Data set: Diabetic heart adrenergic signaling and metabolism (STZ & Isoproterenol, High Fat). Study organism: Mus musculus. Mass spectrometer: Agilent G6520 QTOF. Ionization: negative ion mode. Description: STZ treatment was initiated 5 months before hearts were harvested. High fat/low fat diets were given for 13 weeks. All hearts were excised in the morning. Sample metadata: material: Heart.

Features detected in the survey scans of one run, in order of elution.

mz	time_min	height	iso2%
263.008	17.08	9.4e2	-
299.821	17.08	9.2e2	-
450.308	17.08	8.5e2	-
540.059	17.08	6.0e2	-
259.922	17.10	8.5e2	-
673.357	17.12	6.5e2	-
347.214	17.12	6.0e2	-
274.053	17.13	8.5e2	-
504.306	17.15	7.6e2	-
283.265	17.17	1.1e3	-
255.234	17.18	1.4e3	-
423.277	17.18	8.5e2	-
711.942	17.18	7.0e2	-
530.315	17.18	6.7e2	-
991.951	17.18	6.1e2	-
513.289	17.18	6.0e2	-
380.907	17.20	7.1e2	-
416.271	17.22	9.0e2	-
435.288	17.27	1.2e3	-
294.894	17.27	7.7e2	-
473.277	17.28	1.1e3	-
501.269	17.28	9.6e2	-
448.266	17.30	6.2e2	-
463.276	17.32	1.6e3	-
390.255	17.32	1.2e3	-
396.861	17.32	5.9e2	-
290.908	17.33	8.6e2	-
347.209	17.33	5.9e2	-
477.270	17.35	8.6e2	-
257.820	17.40	7.7e2	-
195.814	17.40	7.6e2	-
465.259	17.40	6.0e2	-
235.925	17.40	6.0e2	-
491.268	17.41	8.2e2	-
274.052	17.45	9.1e2	-
617.348	17.45	7.2e2	-
432.266	17.45	6.7e2	-
297.823	17.46	1.5e3	-
462.269	17.46	9.0e2	-
513.297	17.46	6.2e2	-
116.954	17.48	1.6e3	-
176.897	17.50	1.1e3	-
444.239	17.50	6.3e2	-
247.043	17.51	1.4e3	-
477.273	17.51	7.0e2	-
515.277	17.53	6.4e2	-
693.972	17.53	6.1e2	-
473.280	17.55	1.0e3	-
345.092	17.55	8.1e2	-
132.985	17.55	7.1e2	-
532.320	17.55	6.1e2	-
93.036	17.55	6.0e2	-
327.022	17.56	9.6e2	-
311.904	17.56	9.4e2	-
462.279	17.56	9.0e2	-
346.879	17.56	6.0e2	-
255.823	17.58	7.9e2	-
270.899	17.58	7.8e2	-
958.248	17.58	6.4e2	-
1159.981	17.58	6.3e2	-
136.892	17.60	1.1e3	-
249.038	17.60	7.4e2	-
673.358	17.60	7.1e2	-
289.910	17.61	1.2e3	-
419.276	17.61	7.1e2	-
248.974	17.61	6.7e2	-
530.322	17.63	9.0e2	-
337.899	17.63	6.6e2	-
529.293	17.63	6.3e2	-
462.272	17.65	1.2e3	-
263.008	17.66	1.0e3	-
635.358	17.66	8.9e2	-
617.342	17.66	6.5e2	-
339.034	17.68	8.0e2	-
221.842	17.68	6.0e2	-
390.256	17.70	1.4e3	-
160.843	17.70	1.0e3	-
476.332	17.70	9.8e2	-
504.300	17.70	8.8e2	-
370.869	17.70	7.7e2	-
195.908	17.71	8.3e2	-
444.242	17.73	7.0e2	-
404.235	17.73	6.1e2	-
176.044	17.75	8.2e2	-
216.916	17.75	7.2e2	-
116.955	17.76	1.3e3	-
504.308	17.78	8.9e2	-
475.294	17.78	6.2e2	-
257.926	17.80	1.0e3	-
195.811	17.80	7.5e2	-
211.934	17.80	6.1e2	-
450.310	17.81	9.3e2	-
257.819	17.81	7.5e2	-
176.897	17.83	1.3e3	-
290.908	17.83	9.8e2	-
219.846	17.83	9.6e2	-
327.019	17.83	9.2e2	-
263.005	17.86	1.2e3	-
275.220	17.86	1.1e3	-
476.335	17.88	1.1e3	-
505.278	17.88	6.8e2	-
517.276	17.88	6.0e2	-
294.890	17.90	1.1e3	-
174.060	17.91	7.8e2	-
459.306	17.93	8.2e2	-
211.079	17.93	6.7e2	-
275.106	17.93	6.1e2	-
174.955	17.95	1.5e3	-
195.907	17.95	1.0e3	-
197.957	17.95	6.6e2	-
339.034	17.95	6.4e2	-
501.272	17.95	6.4e2	-
513.295	17.95	6.1e2	-
116.951	17.96	1.3e3	-
274.054	17.96	7.6e2	-
235.921	17.96	7.0e2	-
283.266	17.98	8.1e2	-
530.317	17.98	7.3e2	-
132.867	17.98	6.0e2	-
432.263	17.99	6.7e2	-
423.275	18.01	9.3e2	-
260.922	18.01	6.7e2	-
116.955	18.03	1.3e3	-
270.900	18.03	9.1e2	-
283.263	18.04	1.0e3	-
235.925	18.04	8.3e2	-
416.271	18.04	7.7e2	-
155.948	18.06	1.3e3	-
476.330	18.06	9.7e2	-
505.279	18.06	8.1e2	-
501.266	18.08	9.7e2	-
120.039	18.08	6.7e2	-
259.922	18.09	8.8e2	-
274.052	18.09	8.0e2	-
337.898	18.09	7.7e2	-
617.350	18.09	7.2e2	-
249.034	18.09	6.5e2	-
418.239	18.09	6.2e2	-
364.239	18.11	8.7e2	-
504.296	18.11	7.9e2	-
517.286	18.14	6.2e2	-
477.273	18.16	9.0e2	-
314.903	18.16	7.1e2	-
673.361	18.16	6.7e2	-
116.951	18.18	1.2e3	-
289.910	18.18	1.1e3	-
283.267	18.18	7.8e2	-
275.107	18.18	6.6e2	-
260.922	18.18	6.2e2	-
312.906	18.19	1.6e3	-
174.957	18.19	1.5e3	-
197.807	18.19	9.0e2	-
337.903	18.19	6.2e2	-
503.281	18.21	1.3e3	-
490.297	18.21	7.6e2	-
219.848	18.21	6.6e2	-
327.023	18.21	6.1e2	-
447.274	18.23	1.4e3	-
335.904	18.23	7.3e2	-
418.235	18.24	6.9e2	-
339.037	18.24	6.4e2	-
346.880	18.24	6.4e2	-
209.934	18.26	1.2e3	-
215.914	18.26	6.6e2	-
329.031	18.28	1.3e3	-
112.989	18.28	1.1e3	-
350.863	18.28	6.4e2	-
396.862	18.31	1.0e3	-
337.902	18.31	8.1e2	-
274.882	18.33	1.4e3	-
156.946	18.33	1.3e3	-
263.114	18.33	1.2e3	-
299.820	18.33	9.6e2	-
314.903	18.33	7.4e2	-
504.305	18.33	6.9e2	-
513.291	18.33	6.7e2	-
364.235	18.33	6.6e2	-
257.925	18.34	1.3e3	-
370.870	18.34	8.1e2	-
464.275	18.34	6.1e2	-
327.020	18.36	6.2e2	-
673.368	18.36	6.0e2	-
488.286	18.38	1.1e3	-
176.897	18.38	1.0e3	-
515.286	18.38	8.1e2	-
635.354	18.38	8.1e2	-
345.092	18.38	8.0e2	-
530.318	18.38	7.6e2	-
233.103	18.38	7.0e2	-
423.277	18.39	9.7e2	-
477.274	18.39	9.1e2	-
259.923	18.39	9.0e2	-
416.271	18.39	7.0e2	-
459.308	18.41	8.4e2	-
278.154	18.41	6.5e2	-
176.046	18.43	9.8e2	-
419.264	18.43	6.6e2	-
396.867	18.44	1.1e3	-
219.845	18.44	8.7e2	-
293.891	18.46	1.3e3	-
